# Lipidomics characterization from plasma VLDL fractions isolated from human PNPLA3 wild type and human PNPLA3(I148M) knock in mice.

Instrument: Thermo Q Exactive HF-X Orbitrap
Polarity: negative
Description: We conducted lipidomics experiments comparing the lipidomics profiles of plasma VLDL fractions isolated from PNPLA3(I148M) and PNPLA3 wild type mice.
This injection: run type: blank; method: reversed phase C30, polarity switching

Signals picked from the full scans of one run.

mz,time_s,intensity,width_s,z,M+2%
326.8660,1654,7.0e4,74,-,-
299.9194,1654,6.1e4,13,-,-
249.0506,1658,2.0e5,10,-,-
237.9307,1662,6.5e4,75,-,-
250.8475,1664,6.1e4,59,-,-
212.9648,1665,6.8e4,64,-,-
248.9374,1666,7.7e4,6,-,-
384.9360,1666,6.5e4,9,-,-
209.9267,1671,6.6e4,22,-,-
359.9030,1672,5.9e4,24,-,-
224.8870,1673,8.7e4,27,-,-
318.9498,1673,6.1e4,15,-,-
239.9030,1678,6.7e4,25,-,-
446.9068,1678,6.5e4,16,-,-
248.9539,1679,1.6e5,6,-,-
226.9657,1681,7.6e4,45,-,-
248.9497,1683,1.1e5,20,-,-
212.9649,1683,6.3e4,24,-,-
1765.9472,1685,1.1e5,8,-,-
1665.9532,1685,1.0e5,20,-,-
249.9638,1685,5.9e4,93,-,-
249.0019,1687,1.4e5,60,-,-
248.9408,1689,1.6e5,71,-,-
210.8977,1689,6.0e4,17,-,-
224.8833,1691,9.2e4,21,-,-
245.9891,1694,6.7e4,15,-,-
1365.9736,1695,6.8e4,22,-,-
249.0095,1698,7.1e4,8,-,-
249.2136,1706,8.7e4,34,-,-
229.0375,1711,6.7e4,16,-,-
356.8883,1712,6.6e4,6,-,-
312.9215,1713,6.4e4,45,-,-
248.7307,1714,1.6e5,6,-,-
225.8973,1714,1.4e5,5,-,-
303.9138,1714,9.2e4,8,-,-
249.2201,1714,6.6e4,13,-,-
249.0062,1715,2.1e5,72,-,-
384.9360,1715,6.2e4,23,-,-
229.0509,1716,6.1e4,7,-,-
248.9495,1718,1.3e5,44,-,-
506.8972,1720,6.0e4,14,-,-
1465.9665,1721,8.0e4,38,-,-
312.0429,1723,8.1e4,23,-,-
1865.9377,1723,1.0e5,9,-,-
1765.9456,1723,9.0e4,28,-,-
224.8831,1724,9.9e4,30,-,-
236.1058,1724,6.1e4,19,-,-
297.1534,1724,5.9e4,7,-,-
356.8882,1726,7.2e4,6,-,-
249.0082,1731,1.5e5,9,-,-
362.8759,1738,2.0e5,4,-,-
